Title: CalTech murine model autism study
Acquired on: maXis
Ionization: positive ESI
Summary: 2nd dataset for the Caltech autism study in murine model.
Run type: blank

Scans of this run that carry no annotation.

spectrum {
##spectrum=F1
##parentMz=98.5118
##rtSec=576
97.009  100
96.007  40
95.029  13
92.977  12
92.945  6
90.946  7
89.009  11
88.023  11
88.003  17
87.004  68
86.008  13
82.993  15
79.015  10
}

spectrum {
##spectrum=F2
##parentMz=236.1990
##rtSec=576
236.200  100
221.758  5
219.200  7
219.168  7
213.053  6
208.936  6
208.170  9
207.032  7
201.097  12
198.090  9
194.937  8
193.920  4
164.984  6
153.123  7
150.128  11
147.116  10
119.092  8
}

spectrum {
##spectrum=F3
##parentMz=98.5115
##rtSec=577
97.009  54
96.008  64
91.979  9
88.950  12
88.001  44
87.003  100
86.008  16
79.001  10
77.998  20
}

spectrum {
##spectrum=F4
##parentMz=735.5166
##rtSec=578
733.560  29
733.499  6
732.554  48
565.510  10
564.505  37
563.504  100
563.428  4
325.272  5
185.075  8
184.072  90
124.999  6
}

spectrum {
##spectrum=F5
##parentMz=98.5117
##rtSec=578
97.009  25
96.010  28
88.005  32
87.006  100
86.009  17
79.997  14
}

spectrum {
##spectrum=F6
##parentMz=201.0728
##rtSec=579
201.073  100
195.023  9
180.037  8
179.000  13
177.978  19
177.947  6
176.984  4
162.144  12
161.966  7
159.949  7
156.993  5
156.976  5
129.132  4
128.961  8
123.107  7
120.055  8
114.952  6
84.961  7
}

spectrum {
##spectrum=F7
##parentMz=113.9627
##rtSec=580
113.962  100
111.014  8
102.029  10
99.005  14
90.948  4
90.003  22
85.939  5
}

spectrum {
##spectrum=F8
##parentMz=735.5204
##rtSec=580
735.520  4
733.552  16
732.554  35
564.506  31
563.502  67
326.281  3
185.075  8
184.072  100
}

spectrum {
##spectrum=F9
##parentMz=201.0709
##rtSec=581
201.073  100
195.007  10
188.130  21
186.118  12
175.984  9
159.972  33
157.957  9
153.926  13
140.993  12
137.956  10
128.937  8
114.980  14
}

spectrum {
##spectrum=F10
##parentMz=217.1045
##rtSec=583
217.105  100
212.013  4
200.019  6
195.024  6
192.140  7
176.952  13
174.955  3
169.944  5
165.121  2
162.127  5
158.007  5
154.934  3
153.934  10
133.961  3
133.931  4
132.958  4
118.083  5
86.092  7
}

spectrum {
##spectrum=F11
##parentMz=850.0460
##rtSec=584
850.043  25
847.551  4
846.850  4
846.468  4
810.013  5
809.009  12
808.006  100
807.841  5
801.489  9
793.015  3
787.487  4
780.589  4
675.986  18
645.287  3
635.970  5
577.524  4
563.955  5
501.256  5
492.140  5
489.190  4
385.040  3
382.124  4
319.944  6
256.981  5
227.923  6
210.964  4
175.983  4
154.970  4
}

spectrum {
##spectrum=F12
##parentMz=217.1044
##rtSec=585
217.105  100
210.920  4
206.126  5
194.003  7
192.964  4
183.131  6
176.981  5
176.952  3
175.036  4
174.133  6
171.926  3
158.086  8
153.938  6
146.118  3
133.929  11
132.956  5
}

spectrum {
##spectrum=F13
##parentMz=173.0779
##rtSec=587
173.077  100
165.061  7
149.937  20
148.971  5
145.089  4
133.921  7
131.951  3
131.933  6
130.964  5
112.082  7
96.088  5
89.906  6
81.028  6
}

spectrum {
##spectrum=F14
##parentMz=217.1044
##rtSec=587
217.104  100
215.130  9
213.144  10
201.111  6
200.080  9
194.125  10
193.965  7
193.890  4
192.908  6
191.994  6
184.116  8
177.014  7
176.968  9
174.954  11
169.985  3
158.008  6
153.938  11
151.942  5
137.096  9
135.927  10
133.923  6
90.975  4
}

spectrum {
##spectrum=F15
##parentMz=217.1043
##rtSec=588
217.102  100
199.167  7
193.964  4
192.973  11
190.998  5
189.121  7
182.130  4
176.955  13
175.056  4
174.953  6
173.009  4
161.057  4
153.945  7
151.925  5
135.923  6
133.929  11
113.056  7
90.981  6
}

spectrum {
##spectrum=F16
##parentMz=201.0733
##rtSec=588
201.073  100
197.009  7
196.964  11
195.974  18
195.019  13
189.021  5
187.002  9
183.157  16
183.099  12
182.167  10
178.962  9
172.165  8
162.996  17
160.958  8
159.970  4
159.950  9
158.991  13
155.976  9
152.003  5
140.997  7
135.005  6
127.081  10
125.985  12
118.966  17
114.955  8
106.065  13
98.974  10
}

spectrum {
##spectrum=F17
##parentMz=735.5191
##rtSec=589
733.559  26
732.553  56
565.506  8
564.509  31
563.503  100
325.276  4
313.272  4
185.072  6
184.072  84
124.999  4
}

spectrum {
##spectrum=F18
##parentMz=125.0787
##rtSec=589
125.077  100
123.024  14
122.018  10
121.944  12
116.968  30
115.963  31
115.938  15
110.033  18
102.989  11
102.954  7
84.961  22
84.935  16
81.035  12
}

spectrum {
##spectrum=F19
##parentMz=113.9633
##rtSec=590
113.963  100
111.014  11
108.956  10
99.003  4
98.983  14
93.952  9
90.000  27
}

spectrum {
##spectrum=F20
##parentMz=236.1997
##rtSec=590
236.200  100
231.936  6
221.146  9
220.179  9
219.107  20
218.036  10
213.928  9
212.980  15
203.137  13
202.785  11
195.030  6
194.943  9
191.892  9
191.107  7
186.049  17
179.105  12
179.051  13
177.060  12
176.102  10
174.055  10
165.104  13
154.965  13
152.936  9
150.970  8
131.004  14
115.002  7
101.060  10
90.973  13
}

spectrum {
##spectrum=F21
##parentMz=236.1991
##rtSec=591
236.201  100
220.066  3
219.169  4
218.191  5
208.160  4
195.160  6
191.096  11
181.958  7
181.055  6
177.044  13
154.970  4
153.933  6
150.126  12
136.920  5
125.097  7
124.088  7
110.937  7
102.093  4
}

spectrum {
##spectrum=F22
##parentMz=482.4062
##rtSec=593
482.410  57
466.385  24
466.312  15
465.373  30
380.898  14
339.303  16
337.010  10
323.884  15
308.676  15
302.050  15
283.177  100
253.133  15
244.959  14
241.238  10
226.135  11
225.051  11
224.114  10
211.867  13
195.068  10
192.946  10
177.112  17
174.940  10
173.034  11
157.014  12
149.099  18
133.084  32
123.116  14
89.055  12
}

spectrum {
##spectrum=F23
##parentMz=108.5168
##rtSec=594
100.019  15
99.012  19
98.012  100
96.007  33
87.004  10
86.005  15
77.999  15
77.978  15
}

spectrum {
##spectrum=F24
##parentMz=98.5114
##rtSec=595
97.011  27
96.969  13
96.009  21
88.004  46
87.003  100
78.998  11
78.001  14
}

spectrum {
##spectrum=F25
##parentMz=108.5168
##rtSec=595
98.945  8
98.013  100
97.011  14
96.008  19
88.021  12
87.005  85
86.022  17
}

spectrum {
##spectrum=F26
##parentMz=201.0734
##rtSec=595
201.070  100
195.970  8
195.024  5
186.101  11
185.158  9
184.087  9
183.152  16
183.086  12
182.964  7
177.974  25
177.000  14
171.094  11
159.971  13
158.952  15
156.140  9
146.940  7
143.995  8
116.969  9
98.973  8
74.951  8
}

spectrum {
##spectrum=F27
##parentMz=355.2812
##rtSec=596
355.279  100
353.745  3
353.303  13
353.209  9
353.053  4
351.823  5
332.309  6
331.318  34
308.938  5
279.121  7
277.286  5
268.912  5
220.935  9
117.073  10
98.119  10
80.945  7
}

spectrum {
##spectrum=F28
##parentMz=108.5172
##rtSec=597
105.014  27
100.013  26
98.013  100
97.953  26
97.010  20
96.008  22
95.012  36
87.004  69
86.005  28
}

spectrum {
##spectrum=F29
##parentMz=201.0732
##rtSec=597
201.072  100
195.965  12
184.106  9
178.978  7
177.978  16
160.971  6
160.046  8
159.968  12
158.994  8
156.974  11
155.028  10
154.966  8
148.977  7
132.983  7
125.130  11
118.962  16
98.975  14
}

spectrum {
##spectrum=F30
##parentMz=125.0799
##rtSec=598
115.966  80
114.022  42
101.945  24
96.045  58
93.002  48
90.021  100
}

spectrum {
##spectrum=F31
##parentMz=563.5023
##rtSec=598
563.505  100
549.986  9
535.591  11
534.093  10
520.016  8
507.498  9
468.846  9
466.871  12
440.175  12
436.965  9
325.161  11
274.836  12
271.024  12
251.246  14
250.156  11
240.244  9
234.977  12
192.958  8
180.112  8
175.036  9
165.174  8
164.057  10
155.058  11
153.122  10
113.094  16
100.117  12
95.084  20
83.088  13
}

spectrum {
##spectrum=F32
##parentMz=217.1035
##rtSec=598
217.102  100
215.120  5
199.127  6
194.960  7
192.136  10
184.957  12
176.971  6
176.953  6
174.999  7
174.951  18
159.104  8
151.949  10
149.987  10
135.970  10
130.996  6
94.902  6
}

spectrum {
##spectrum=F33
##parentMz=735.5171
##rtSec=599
733.560  26
732.552  55
565.507  10
564.506  32
563.502  86
325.276  3
185.077  6
184.073  100
125.002  3
}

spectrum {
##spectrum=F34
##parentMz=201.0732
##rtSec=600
201.072  100
195.966  7
186.106  11
185.078  8
184.082  10
183.151  10
177.981  25
167.097  23
160.116  8
160.079  9
159.057  8
159.019  7
158.966  12
156.140  8
146.948  9
140.998  12
130.156  7
118.969  10
116.972  19
115.978  9
102.091  15
85.064  12
83.018  10
}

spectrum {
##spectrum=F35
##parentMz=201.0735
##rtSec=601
201.072  100
196.969  11
195.847  4
195.010  4
182.115  6
177.975  24
176.988  7
172.970  7
171.036  9
164.931  8
163.039  7
163.014  12
161.025  5
155.972  9
147.961  7
132.985  6
98.974  5
}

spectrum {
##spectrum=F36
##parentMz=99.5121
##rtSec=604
98.007  35
97.007  94
96.006  50
93.999  29
90.944  21
89.019  31
89.002  29
88.002  100
87.005  61
79.018  29
78.998  32
}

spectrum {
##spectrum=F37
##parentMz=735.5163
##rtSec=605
733.560  28
732.558  44
565.507  8
564.508  36
563.505  100
563.430  6
325.278  3
185.077  7
184.073  90
}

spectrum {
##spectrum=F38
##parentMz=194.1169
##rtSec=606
194.120  100
154.965  6
152.092  7
135.041  17
133.083  6
112.076  7
82.946  8
}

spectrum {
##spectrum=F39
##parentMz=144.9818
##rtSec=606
144.980  50
136.049  13
131.964  19
121.966  100
117.978  7
116.972  12
}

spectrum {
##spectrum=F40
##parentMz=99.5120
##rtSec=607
98.008  11
97.009  100
96.008  31
93.002  8
92.951  7
90.946  6
89.002  9
88.001  30
79.017  11
74.939  19
}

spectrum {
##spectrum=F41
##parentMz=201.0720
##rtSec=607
201.072  100
183.175  12
183.144  17
179.980  9
178.957  8
176.980  12
176.964  10
176.020  12
155.970  11
131.973  8
127.976  8
118.943  6
114.976  8
98.976  12
}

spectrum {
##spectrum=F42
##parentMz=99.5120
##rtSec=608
98.008  100
97.030  22
97.010  49
96.006  47
94.941  15
91.008  20
88.999  18
88.023  27
88.004  62
87.005  95
}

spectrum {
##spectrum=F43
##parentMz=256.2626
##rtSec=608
256.265  100
254.146  14
239.151  21
220.140  15
212.842  6
210.005  10
207.872  9
191.971  10
191.025  12
183.177  5
159.943  10
145.118  8
139.988  10
133.086  12
108.960  12
}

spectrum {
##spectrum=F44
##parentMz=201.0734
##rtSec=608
201.072  100
183.148  6
177.976  12
162.010  8
161.089  8
160.972  9
159.967  7
159.941  7
158.968  8
156.980  4
156.942  4
155.977  6
142.069  7
135.005  9
128.937  6
116.985  11
115.981  12
100.073  8
}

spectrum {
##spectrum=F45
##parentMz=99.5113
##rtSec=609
98.007  33
97.009  100
94.000  7
89.001  22
88.022  10
88.005  38
87.008  12
78.998  10
77.999  15
77.979  11
}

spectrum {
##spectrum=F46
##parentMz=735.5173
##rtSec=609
733.554  21
732.555  48
565.510  4
564.507  29
563.504  75
313.272  4
185.076  8
184.073  100
125.000  7
}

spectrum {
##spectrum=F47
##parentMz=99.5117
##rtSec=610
97.029  14
97.009  100
96.009  15
90.011  20
89.001  18
88.005  60
87.003  16
77.080  10
}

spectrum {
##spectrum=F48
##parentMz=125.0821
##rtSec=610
120.981  100
115.027  88
106.062  48
101.948  53
84.958  53
80.051  93
}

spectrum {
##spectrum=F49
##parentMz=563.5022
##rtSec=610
563.507  100
561.344  25
560.333  8
521.964  9
499.339  12
494.718  10
478.705  10
478.330  22
474.159  8
450.940  7
411.023  9
407.888  9
398.751  10
353.802  11
332.121  7
285.110  8
248.914  7
241.243  10
235.753  11
163.906  10
163.144  8
152.151  7
149.128  12
145.057  10
133.103  9
97.099  8
83.084  16
81.072  10
}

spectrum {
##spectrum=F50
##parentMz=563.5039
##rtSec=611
563.505  100
561.326  9
519.550  8
510.751  9
510.178  12
476.306  10
460.864  8
451.325  11
385.136  10
375.210  9
364.444  8
346.170  9
321.230  10
282.272  10
256.969  7
251.242  9
237.072  10
229.145  13
222.940  9
175.038  11
161.014  8
151.147  8
125.100  9
123.114  9
121.100  7
96.088  10
95.083  8
85.099  7
}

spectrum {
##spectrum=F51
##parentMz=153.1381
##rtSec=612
153.135  100
142.965  14
135.925  12
133.973  10
100.931  11
98.986  10
}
